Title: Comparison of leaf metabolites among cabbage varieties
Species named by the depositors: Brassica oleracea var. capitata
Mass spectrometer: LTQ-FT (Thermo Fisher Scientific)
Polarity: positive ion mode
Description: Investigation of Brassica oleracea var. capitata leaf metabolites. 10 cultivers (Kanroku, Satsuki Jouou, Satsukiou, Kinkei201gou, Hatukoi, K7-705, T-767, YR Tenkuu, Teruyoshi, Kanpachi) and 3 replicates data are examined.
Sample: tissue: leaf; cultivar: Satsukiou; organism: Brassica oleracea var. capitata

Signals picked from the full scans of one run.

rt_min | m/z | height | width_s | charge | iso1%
43.80 | 1123.717 | 2.5e4 | 31 | - | -
43.80 | 725.476 | 1.6e4 | 14 | - | -
43.80 | 835.520 | 1.5e4 | 21 | - | -
43.80 | 610.272 | 1.2e4 | 21 | - | -
43.80 | 724.457 | 1.0e4 | 37 | - | -
43.83 | 810.938 | 1.5e4 | 39 | - | -
43.83 | 376.021 | 1.3e4 | 10 | - | -
43.86 | 702.214 | 9.4e3 | 12 | - | -
43.89 | 382.029 | 2.8e4 | 8 | - | -
43.93 | 469.354 | 4.2e4 | 25 | - | -
43.93 | 1119.652 | 1.9e4 | 97 | - | -
43.93 | 696.468 | 1.7e4 | 21 | - | -
43.93 | 710.471 | 1.4e4 | 12 | - | -
43.93 | 1293.758 | 1.1e4 | 34 | - | -
43.93 | 377.048 | 8.8e3 | 27 | - | -
43.96 | 266.232 | 2.9e4 | 13 | - | -
43.96 | 309.997 | 2.4e4 | 47 | - | -
43.96 | 189.018 | 1.9e4 | 38 | - | -
43.96 | 249.206 | 1.9e4 | 21 | - | -
43.96 | 709.496 | 1.6e4 | 17 | - | -
43.96 | 545.944 | 1.1e4 | 17 | - | -
43.96 | 1139.579 | 9.6e3 | 49 | - | -
43.99 | 712.500 | 5.9e4 | 493 | - | -
43.99 | 308.000 | 3.0e4 | 23 | - | -
43.99 | 833.500 | 1.5e4 | 38 | - | -
43.99 | 555.175 | 1.5e4 | 29 | - | -
43.99 | 1142.660 | 1.0e4 | 44 | - | -
44.02 | 382.029 | 2.9e4 | 15 | - | -
44.02 | 327.271 | 2.6e4 | 17 | - | -
44.02 | 188.019 | 2.5e4 | 13 | - | -
44.02 | 376.020 | 1.3e4 | 19 | - | -
44.02 | 540.930 | 1.2e4 | 40 | - | -
44.02 | 612.289 | 9.0e3 | 21 | - | -
44.05 | 117.590 | 1.3e4 | 47 | - | -
44.08 | 546.278 | 1.0e4 | 7 | - | -
44.08 | 613.505 | 9.9e3 | 64 | - | -
44.12 | 1319.771 | 1.3e4 | 51 | - | -
44.15 | 188.021 | 1.0e4 | 13 | - | -
44.15 | 707.493 | 8.9e3 | 20 | - | -
44.18 | 469.354 | 3.9e4 | 197 | - | -
44.18 | 776.540 | 3.7e4 | 67 | - | -
44.18 | 308.000 | 3.3e4 | 33 | - | -
44.18 | 615.489 | 2.3e4 | 48 | - | -
44.18 | 613.494 | 1.6e4 | 36 | - | -
44.18 | 561.827 | 8.9e3 | 15 | - | -
44.21 | 654.509 | 1.6e4 | 50 | - | -
44.21 | 782.569 | 1.4e4 | 31 | - | -
44.21 | 609.238 | 1.2e4 | 111 | - | -
44.21 | 608.267 | 1.1e4 | 33 | - | -
44.24 | 493.117 | 2.3e4 | 112 | - | -
44.24 | 595.472 | 2.0e4 | 64 | - | -
44.27 | 811.902 | 1.3e4 | 22 | - | -
44.27 | 777.543 | 1.2e4 | 41 | - | -
44.27 | 304.645 | 8.9e3 | 28 | - | -
44.27 | 610.296 | 8.8e3 | 13 | - | -
44.30 | 266.232 | 3.4e4 | 24 | - | -
44.30 | 1124.722 | 2.0e4 | 56 | - | -
44.30 | 959.571 | 1.8e4 | 77 | - | -
44.30 | 1119.767 | 1.2e4 | 69 | - | -
44.30 | 338.341 | 9.9e3 | 7 | - | -
44.30 | 686.455 | 9.8e3 | 82 | - | -
44.30 | 937.534 | 9.4e3 | 33 | - | -
44.33 | 188.019 | 2.8e4 | 30 | - | -
44.33 | 954.645 | 1.6e4 | 46 | - | -
44.36 | 726.326 | 1.1e4 | 43 | - | -
44.36 | 223.470 | 9.8e3 | 43 | - | -
44.39 | 937.590 | 4.3e4 | 66 | 1 | 64
44.39 | 381.035 | 3.9e4 | 20 | - | -
44.39 | 480.157 | 2.2e4 | 56 | - | -
44.39 | 718.547 | 1.6e4 | 41 | - | -
44.42 | 685.496 | 1.4e4 | 156 | - | -
44.42 | 1102.638 | 1.1e4 | 24 | - | -
44.42 | 559.865 | 8.9e3 | 18 | - | -
44.45 | 189.018 | 2.0e4 | 41 | - | -
44.45 | 188.021 | 1.4e4 | 17 | - | -
44.45 | 1316.743 | 1.2e4 | 17 | - | -
44.48 | 382.029 | 3.1e4 | 22 | - | -
44.48 | 597.487 | 3.0e4 | 249 | - | -
44.48 | 327.271 | 2.4e4 | 35 | - | -
44.48 | 1118.795 | 1.2e4 | 78 | - | -
44.48 | 468.441 | 1.2e4 | 11 | - | -
44.48 | 311.994 | 8.7e3 | 20 | - | -
44.52 | 754.539 | 1.2e4 | 11 | - | -
44.52 | 957.624 | 1.2e4 | 20 | - | -
44.52 | 775.497 | 1.1e4 | 69 | 1 | 75
44.52 | 657.266 | 9.4e3 | 17 | - | -
44.55 | 955.561 | 1.5e4 | 58 | - | -
44.55 | 235.173 | 1.3e4 | 67 | - | -
44.55 | 817.514 | 1.3e4 | 20 | - | -
44.55 | 1318.756 | 1.2e4 | 15 | - | -
44.55 | 701.475 | 1.1e4 | 53 | - | -
44.55 | 672.469 | 1.0e4 | 43 | - | -
44.58 | 613.459 | 1.7e4 | 60 | - | -
44.58 | 710.470 | 1.1e4 | 19 | - | -
44.58 | 1279.707 | 9.8e3 | 15 | - | -
44.61 | 188.020 | 2.6e4 | 21 | - | -
44.61 | 1146.756 | 1.2e4 | 46 | - | -
44.61 | 596.476 | 9.7e3 | 31 | - | -
44.64 | 382.029 | 3.5e4 | 28 | - | -
44.64 | 376.021 | 2.4e4 | 13 | - | -
